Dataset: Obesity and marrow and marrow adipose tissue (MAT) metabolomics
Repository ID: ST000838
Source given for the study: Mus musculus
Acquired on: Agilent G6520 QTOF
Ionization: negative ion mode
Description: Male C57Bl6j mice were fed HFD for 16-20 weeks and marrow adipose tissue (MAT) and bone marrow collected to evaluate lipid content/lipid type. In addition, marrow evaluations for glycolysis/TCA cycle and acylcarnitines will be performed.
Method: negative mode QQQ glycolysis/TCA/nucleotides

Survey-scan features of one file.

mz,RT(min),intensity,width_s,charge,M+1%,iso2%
408.758,14.38,2.4e3,49,-,-,-
506.674,14.38,2.3e3,8,-,-,-
239.015,14.40,2.2e3,22,-,-,-
394.788,14.42,2.0e3,71,-,-,-
318.863,14.43,5.2e3,114,-,-,-
358.850,14.45,2.6e3,10,-,-,-
472.735,14.45,2.6e3,15,-,-,-
276.972,14.47,2.6e3,20,-,-,-
228.848,14.48,2.3e3,108,-,-,-
424.719,14.50,2.5e3,104,-,-,-
156.912,14.50,1.9e3,96,-,-,-
464.761,14.50,1.9e3,53,-,-,-
466.736,14.50,1.7e3,23,-,-,-
546.665,14.50,1.6e3,15,-,-,-
566.635,14.50,1.6e3,31,-,-,-
514.737,14.50,1.6e3,5,-,-,-
440.798,14.52,1.7e3,6,-,-,-
278.926,14.53,1.9e3,24,-,-,-
334.890,14.53,1.6e3,29,-,-,-
496.727,14.57,1.9e3,10,-,-,-
556.676,14.57,1.7e3,18,-,-,-
334.895,14.57,1.6e3,11,-,-,-
570.660,14.58,1.7e3,23,-,-,-
320.856,14.58,1.6e3,33,-,-,-
386.725,14.58,1.6e3,84,-,-,-
506.672,14.62,2.2e3,11,-,-,-
238.860,14.63,4.9e3,98,-,-,-
492.697,14.63,2.1e3,54,-,-,-
596.666,14.65,1.8e3,38,-,-,-
374.774,14.67,3.3e3,89,-,-,-
366.760,14.67,2.9e3,92,-,-,-
548.658,14.67,2.4e3,20,-,-,-
374.821,14.67,2.0e3,6,-,-,-
456.766,14.70,2.1e3,43,-,-,-
358.852,14.72,2.2e3,12,-,-,-
472.735,14.73,2.9e3,16,-,-,-
302.891,14.73,2.7e3,50,-,-,-
514.730,14.73,1.8e3,60,-,-,-
564.632,14.73,1.8e3,50,-,-,-
496.722,14.73,1.8e3,14,-,-,-
270.848,14.73,1.8e3,22,-,-,-
408.762,14.80,2.4e3,11,-,-,-
506.669,14.80,1.9e3,15,-,-,-
432.738,14.82,3.7e3,33,-,-,-
212.874,14.85,2.3e3,137,-,-,-
310.847,14.88,2.4e3,35,-,-,-
480.741,14.93,2.1e3,34,-,-,-
410.751,14.95,2.3e3,54,-,-,-
416.761,14.96,4.2e3,19,-,-,-
434.732,14.96,2.4e3,14,-,-,-
408.756,14.96,2.3e3,47,-,-,-
328.822,14.96,1.7e3,63,-,-,-
476.719,14.96,1.6e3,37,-,-,-
154.917,15.00,5.1e3,105,-,-,-
360.799,15.00,1.7e3,11,-,-,-
508.677,15.01,1.8e3,15,-,-,-
594.672,15.01,1.7e3,35,-,-,-
336.815,15.03,2.5e3,37,-,-,-
450.748,15.03,1.8e3,21,-,-,-
426.718,15.05,2.5e3,55,-,-,-
286.807,15.05,2.0e3,149,-,-,-
506.671,15.05,1.9e3,20,-,-,-
474.726,15.06,2.6e3,57,-,-,-
196.914,15.15,1.6e3,20,-,-,-
304.777,15.16,2.0e3,49,-,-,-
249.975,15.18,2.9e3,138,-,-,-
270.843,15.18,1.7e3,58,-,-,-
254.884,15.25,1.9e3,58,-,-,-
539.253,15.25,1.6e3,16,1,33,-
358.800,15.31,3.7e3,29,-,-,-
548.659,15.33,1.7e3,28,-,-,-
376.821,15.35,1.8e3,17,-,-,-
410.746,15.41,1.7e3,6,-,-,-
310.849,15.45,1.7e3,31,-,-,-
336.812,15.59,1.9e3,49,-,-,-
268.128,15.63,3.4e3,19,-,-,-
376.822,15.66,1.7e3,26,-,-,-
140.012,15.73,4.5e3,16,-,-,-
358.801,15.88,2.0e3,31,-,-,-
631.245,15.88,1.8e3,16,1,62,-
236.911,15.91,2.0e3,17,-,-,-
624.341,15.94,2.6e3,13,1,60,-
296.039,15.94,2.2e3,22,-,-,-
311.667,15.96,3.1e3,10,2,64,-
257.176,15.99,2.3e3,17,1,19,-
255.159,15.99,1.7e3,14,-,-,-
232.924,16.13,1.8e3,54,-,-,-
172.958,16.14,4.2e3,102,-,-,-
545.183,16.14,2.0e3,17,-,-,-
236.913,16.16,1.6e3,11,-,-,-
527.215,16.24,1.8e3,11,-,-,-
241.145,16.32,3.1e3,6,-,-,-
740.338,16.32,2.1e3,16,1,47,-
487.283,16.34,3.8e3,18,1,27,51
229.143,16.34,3.1e3,10,-,-,-
503.277,16.34,2.5e3,6,-,-,-
461.272,16.34,2.4e3,38,1,35,65
529.291,16.34,1.6e3,5,-,-,-
411.130,16.36,2.3e3,9,1,26,-
326.956,16.36,1.7e3,6,-,-,-
277.049,16.37,2.8e3,9,-,-,-
589.068,16.37,2.3e3,6,-,-,-
567.320,16.37,1.8e3,10,1,58,-
195.102,16.39,5.5e3,9,-,-,-
567.086,16.39,4.5e3,6,1,32,-
545.105,16.39,3.8e3,6,1,22,-
605.039,16.39,2.7e3,8,1,28,-
583.062,16.39,2.3e3,6,-,-,-
567.316,16.39,2.2e3,9,1,47,-
551.110,16.39,1.8e3,5,-,-,-
426.943,16.41,4.3e3,32,1,23,26
455.157,16.41,2.6e3,10,-,-,-
197.080,16.41,2.0e3,8,-,-,-
218.069,16.41,1.9e3,6,-,-,-
257.078,16.41,1.9e3,6,-,-,-
482.905,16.41,1.8e3,16,-,-,-
231.099,16.41,1.7e3,10,-,-,-
202.072,16.41,1.6e3,4,-,-,-
709.030,16.42,3.5e3,31,1,37,-
256.993,16.42,3.1e3,6,-,-,-
261.008,16.42,2.7e3,6,-,-,-
261.070,16.42,2.2e3,9,-,-,-
480.913,16.42,2.1e3,37,-,-,-
375.026,16.42,2.1e3,8,-,-,-
506.942,16.42,2.0e3,18,-,-,-
528.914,16.42,2.0e3,16,-,-,-
213.112,16.42,1.9e3,9,-,-,-
167.003,16.42,1.6e3,4,-,-,-
174.041,16.44,5.3e3,10,-,-,-
433.014,16.44,3.4e3,70,-,-,-
495.226,16.44,2.7e3,9,-,-,-
161.045,16.44,2.4e3,9,-,-,-
466.944,16.44,1.7e3,9,-,-,-
488.932,16.46,3.6e3,40,-,-,-
796.953,16.46,2.9e3,33,1,41,70
780.977,16.46,2.8e3,20,1,48,69
183.041,16.46,2.6e3,8,-,-,-
1041.063,16.46,1.9e3,53,1,73,-
195.039,16.46,1.8e3,7,-,-,-
764.999,16.46,1.7e3,15,1,47,62
157.016,16.47,3.5e3,7,-,-,-
187.095,16.47,2.8e3,10,-,-,-
407.980,16.47,2.8e3,29,-,-,-
941.174,16.49,3.4e3,16,-,-,-
710.031,16.49,1.6e3,21,-,-,-
273.008,16.51,4.9e3,9,1,15,-
472.955,16.51,2.8e3,28,-,-,-
332.035,16.51,1.7e3,7,-,-,-
668.072,16.52,6.3e3,24,1,58,-
630.115,16.52,6.3e3,21,1,41,-
727.000,16.52,4.3e3,65,-,-,-
1001.111,16.52,3.2e3,20,1,64,-
1039.068,16.52,2.6e3,30,1,66,-
1077.024,16.52,1.9e3,33,1,72,78
466.952,16.52,1.6e3,4,-,-,-
979.132,16.54,5.2e3,25,1,66,70
942.176,16.54,2.6e3,16,1,89,46
1093.001,16.54,2.2e3,42,1,71,-
355.007,16.54,2.2e3,65,-,-,-
879.038,16.54,1.7e3,27,2,75,-
1017.088,16.56,6.3e3,29,1,69,65
505.209,16.56,2.2e3,11,1,40,-
982.132,16.56,1.9e3,24,-,-,-
1055.045,16.57,3.9e3,38,1,77,77
758.961,16.57,3.0e3,43,1,33,-
268.055,16.57,2.4e3,30,-,-,-
703.531,16.57,2.1e3,28,-,-,-
636.103,16.59,2.2e3,22,2,58,-
269.057,16.59,1.7e3,14,-,-,-
1074.022,16.59,1.7e3,40,1,77,-
958.155,16.61,5.3e3,32,1,85,-
635.104,16.61,2.5e3,26,-,-,-
712.020,16.61,2.4e3,42,2,62,-
135.032,16.62,2.3e3,22,-,-,-
267.046,16.62,1.8e3,17,-,-,-
896.016,16.62,1.8e3,33,-,-,-
887.528,16.62,1.6e3,42,1,63,-
240.040,16.64,2.9e3,57,-,-,-
1037.062,16.64,1.9e3,35,-,-,-
1035.063,16.66,4.8e3,43,-,-,-
646.094,16.67,6.0e3,42,-,-,-
165.013,16.67,1.9e3,15,-,-,-
684.051,16.69,6.3e3,41,-,-,-
583.258,16.69,4.5e3,21,1,41,-
279.124,16.69,4.1e3,11,-,-,-
711.021,16.69,3.7e3,46,-,-,-
757.964,16.69,2.7e3,65,-,-,-
635.604,16.69,2.5e3,23,-,-,-
466.958,16.69,1.7e3,14,-,-,-
685.046,16.71,4.9e3,67,-,-,-
647.089,16.71,4.1e3,44,1,37,-
673.064,16.71,3.6e3,44,-,-,-
729.997,16.71,2.0e3,53,-,-,-
730.997,16.71,1.7e3,28,-,-,-
246.992,16.72,1.8e3,9,-,-,-
1034.065,16.77,6.2e3,41,-,-,-
1036.065,16.77,2.4e3,37,-,-,-
738.980,16.77,2.2e3,67,1,42,-
673.563,16.77,2.2e3,42,1,52,-
254.998,16.77,1.6e3,7,-,-,-
692.041,16.79,3.8e3,52,2,66,-
1052.044,16.79,3.2e3,41,-,-,-
868.551,16.79,1.7e3,37,-,-,-
772.937,16.81,3.8e3,56,-,-,-
700.530,16.81,3.0e3,55,1,44,-
1108.977,16.82,2.7e3,58,-,-,-
1060.038,16.82,1.7e3,49,1,81,-
422.953,16.84,6.2e3,62,-,-,-
876.539,16.84,2.2e3,55,2,93,-
497.553,16.84,2.2e3,44,-,-,-
868.050,16.84,2.1e3,37,-,-,-
254.994,16.84,1.9e3,38,-,-,-
887.029,16.84,1.8e3,34,-,-,-
527.021,16.84,1.8e3,59,2,50,-
727.495,16.84,1.7e3,50,1,49,-
1071.021,16.85,6.1e3,51,1,56,-
440.921,16.85,3.4e3,68,-,-,-
711.519,16.85,2.5e3,54,-,-,-
239.033,16.85,2.5e3,23,-,-,-
1015.082,16.85,2.4e3,43,-,-,-
686.048,16.85,1.6e3,48,-,-,-
737.984,16.87,2.6e3,56,2,49,-
681.551,16.89,4.4e3,51,-,-,-
662.573,16.89,3.1e3,39,1,39,-
1088.995,16.89,2.7e3,49,1,60,-
903.005,16.89,2.1e3,49,-,-,-
654.084,16.89,1.6e3,31,-,-,-
857.561,16.89,1.6e3,46,-,-,-
497.051,16.90,4.2e3,44,-,-,-
1124.952,16.90,2.9e3,49,-,-,-
719.508,16.90,2.7e3,54,-,-,-
885.027,16.90,2.3e3,46,-,-,-
977.129,16.90,1.6e3,41,1,42,-
535.009,16.92,4.1e3,50,1,37,-
876.039,16.92,2.6e3,55,-,-,-
112.044,16.92,2.5e3,37,-,-,-
550.984,16.92,2.3e3,47,-,-,-
1053.040,16.92,2.3e3,50,-,-,-
895.016,16.92,2.0e3,56,-,-,-
700.028,16.94,6.6e3,52,-,-,-
1051.040,16.97,5.5e3,47,-,-,-
690.044,16.97,2.3e3,65,-,-,-
294.091,16.97,1.8e3,61,-,-,-
621.123,16.99,1.7e3,48,-,-,-
553.987,17.00,2.1e3,61,-,-,-
216.987,17.00,1.8e3,15,-,-,-
498.052,17.00,1.7e3,46,-,-,-
273.073,17.02,3.8e3,59,1,19,-
256.011,17.02,3.5e3,42,-,-,-
884.027,17.02,3.1e3,47,2,68,-
285.039,17.02,3.0e3,49,-,-,-
533.007,17.02,2.1e3,41,-,-,-
247.093,17.04,6.0e3,56,-,-,-
542.997,17.04,4.7e3,47,-,-,-
283.025,17.05,3.4e3,49,-,-,-
168.974,17.05,2.4e3,45,-,-,-
166.008,17.05,2.2e3,49,-,-,-
857.060,17.05,2.2e3,47,-,-,-
866.050,17.05,2.1e3,42,-,-,-
295.031,17.07,2.9e3,24,-,-,-
340.019,17.07,1.7e3,34,-,-,-
203.103,17.09,2.0e3,58,-,-,-
228.993,17.09,1.9e3,29,-,-,-
728.001,17.09,1.9e3,63,-,-,-
736.981,17.10,3.9e3,56,-,-,-
532.507,17.10,3.0e3,41,-,-,-
159.113,17.10,2.7e3,57,-,-,-
239.035,17.10,2.6e3,41,-,-,-
507.036,17.10,1.8e3,38,-,-,-
506.041,17.12,2.7e3,45,2,35,-
348.007,17.12,2.5e3,13,-,-,-
257.022,17.12,1.8e3,31,-,-,-
1069.018,17.12,1.8e3,45,-,-,-
1049.546,17.12,1.6e3,33,-,-,-
311.020,17.14,3.9e3,50,-,-,-
679.049,17.14,3.2e3,36,-,-,-
1031.059,17.14,2.4e3,38,1,46,-
672.059,17.14,1.8e3,21,-,-,-
689.043,17.15,6.5e3,65,-,-,-
525.018,17.15,2.6e3,42,1,42,-
873.538,17.15,2.2e3,40,2,75,-
532.006,17.17,6.4e3,44,-,-,-
701.021,17.17,6.0e3,60,-,-,-
708.017,17.17,4.0e3,46,2,58,-
495.052,17.17,3.8e3,34,-,-,-
865.049,17.17,3.6e3,41,2,75,-
165.013,17.17,2.7e3,44,-,-,-
854.058,17.17,2.3e3,32,1,48,-
1102.969,17.19,5.3e3,38,1,40,-
671.064,17.19,3.8e3,41,-,-,-
892.015,17.19,2.2e3,43,1,72,-
515.025,17.19,2.2e3,38,-,-,-
1030.067,17.20,2.8e3,33,-,-,-
846.071,17.20,2.3e3,36,2,60,-
689.539,17.22,3.3e3,41,-,-,-
824.090,17.22,2.0e3,28,2,68,-
993.102,17.24,3.3e3,35,1,38,-
334.028,17.24,2.3e3,52,-,-,-
496.047,17.25,2.3e3,28,-,-,-
516.532,17.25,2.0e3,49,-,-,-
1104.970,17.25,1.6e3,39,-,-,-
1038.058,17.25,1.6e3,42,-,-,-
1066.018,17.27,3.9e3,41,1,67,-
535.511,17.27,1.9e3,48,-,-,-
892.516,17.27,1.7e3,43,-,-,-
426.968,17.29,1.9e3,10,-,-,-
1029.065,17.30,4.0e3,37,-,-,-
543.499,17.30,2.1e3,41,2,94,-
873.036,17.34,3.4e3,38,-,-,-
332.033,17.35,3.5e3,55,-,-,-
516.031,17.37,4.9e3,48,-,-,-
488.937,17.39,1.9e3,7,-,-,-
484.956,17.40,2.1e3,70,-,-,-
674.047,17.47,4.9e3,7,1,36,-
957.151,17.47,3.4e3,6,1,56,53
1017.089,17.47,2.6e3,7,1,64,-
979.132,17.47,2.0e3,6,1,68,64
156.022,17.49,5.6e3,9,2,26,-
687.051,17.49,5.6e3,7,1,41,-
712.007,17.49,2.3e3,6,-,-,-
410.971,17.49,2.0e3,12,-,-,-
722.005,17.49,1.7e3,11,-,-,-
649.095,17.50,6.7e3,6,1,46,-
658.067,17.50,4.4e3,6,-,-,-
679.037,17.50,3.6e3,4,-,-,-
696.024,17.50,3.6e3,8,-,-,-
381.962,17.50,3.4e3,8,-,-,-
715.000,17.50,2.9e3,7,-,-,-
680.045,17.50,2.6e3,7,-,-,-
669.062,17.50,2.0e3,7,-,-,-
236.988,17.52,3.9e3,6,-,-,-
314.966,17.52,3.2e3,4,-,-,-
365.987,17.52,2.8e3,8,-,-,-
742.982,17.52,2.5e3,13,1,31,-
702.022,17.52,2.1e3,9,-,-,-
718.002,17.52,1.8e3,8,-,-,-
157.014,17.53,3.2e3,6,-,-,-
73.029,17.53,2.9e3,7,-,-,-
145.049,17.53,2.9e3,5,-,-,-
716.997,17.53,2.3e3,8,-,-,-
139.000,17.53,1.7e3,8,-,-,-
87.008,17.55,5.6e3,8,-,-,-
113.025,17.55,4.9e3,9,-,-,-
695.016,17.55,4.0e3,4,-,-,-
71.014,17.55,3.4e3,7,-,-,-
187.097,17.55,3.2e3,8,-,-,-
426.944,17.55,2.7e3,18,1,29,50
103.040,17.55,2.0e3,6,-,-,-
279.033,17.55,1.8e3,3,-,-,-
74.024,17.55,1.7e3,5,-,-,-
732.974,17.55,1.7e3,7,-,-,-
135.030,17.55,1.6e3,6,-,-,-
356.993,17.57,6.0e3,8,1,16,-
442.918,17.57,3.0e3,9,-,-,-
238.979,17.57,2.6e3,4,-,-,-
444.915,17.57,2.1e3,7,-,-,-
388.957,17.57,1.9e3,7,-,-,-
371.090,17.57,1.8e3,8,-,-,-
112.042,17.58,5.5e3,9,-,-,-
145.014,17.58,4.8e3,7,-,-,-
370.078,17.58,3.4e3,7,-,-,-
188.981,17.58,3.3e3,7,-,-,-
374.981,17.58,2.6e3,7,-,-,-
101.024,17.58,2.6e3,7,-,-,-
627.253,17.58,2.3e3,6,-,-,-
394.964,17.58,2.2e3,9,-,-,-
85.029,17.58,2.2e3,9,-,-,-
249.980,17.60,2.0e3,8,-,-,-
436.975,17.60,1.9e3,11,1,46,40
165.040,17.62,3.7e3,8,-,-,-
209.030,17.62,1.7e3,9,-,-,-
154.945,17.65,2.4e3,4,-,-,-
254.981,17.68,3.9e3,7,-,-,-
261.007,17.68,3.2e3,9,1,15,-
108.902,17.68,2.3e3,17,-,-,-
110.899,17.68,2.0e3,17,-,-,-
433.296,17.68,1.7e3,44,1,35,-
487.283,17.70,3.6e3,14,1,35,60
247.040,17.70,2.9e3,8,-,-,-
463.301,17.70,2.7e3,15,-,-,-
470.257,17.70,1.7e3,13,-,-,-
141.017,17.73,5.0e3,84,-,-,-
220.887,17.73,2.9e3,17,-,-,-
204.913,17.73,2.8e3,15,-,-,-
116.971,17.73,2.2e3,19,-,-,-
247.042,17.77,3.1e3,6,1,18,-
275.089,17.77,2.5e3,12,-,-,-
232.918,17.78,5.2e3,6,-,-,-
286.912,17.80,3.2e3,9,1,17,-
208.934,17.80,2.9e3,11,-,-,-
210.932,17.80,1.6e3,9,-,-,-
170.832,17.82,6.0e3,22,-,-,-
168.836,17.82,4.2e3,19,-,-,-
156.997,17.82,1.8e3,9,-,-,-
170.891,17.83,2.1e3,19,-,-,-
87.009,17.83,2.0e3,16,-,-,-
113.025,17.85,1.8e3,16,-,-,-
174.936,17.90,6.2e3,9,-,-,-
390.790,17.90,2.7e3,15,-,-,-
363.010,17.90,2.6e3,9,-,-,-
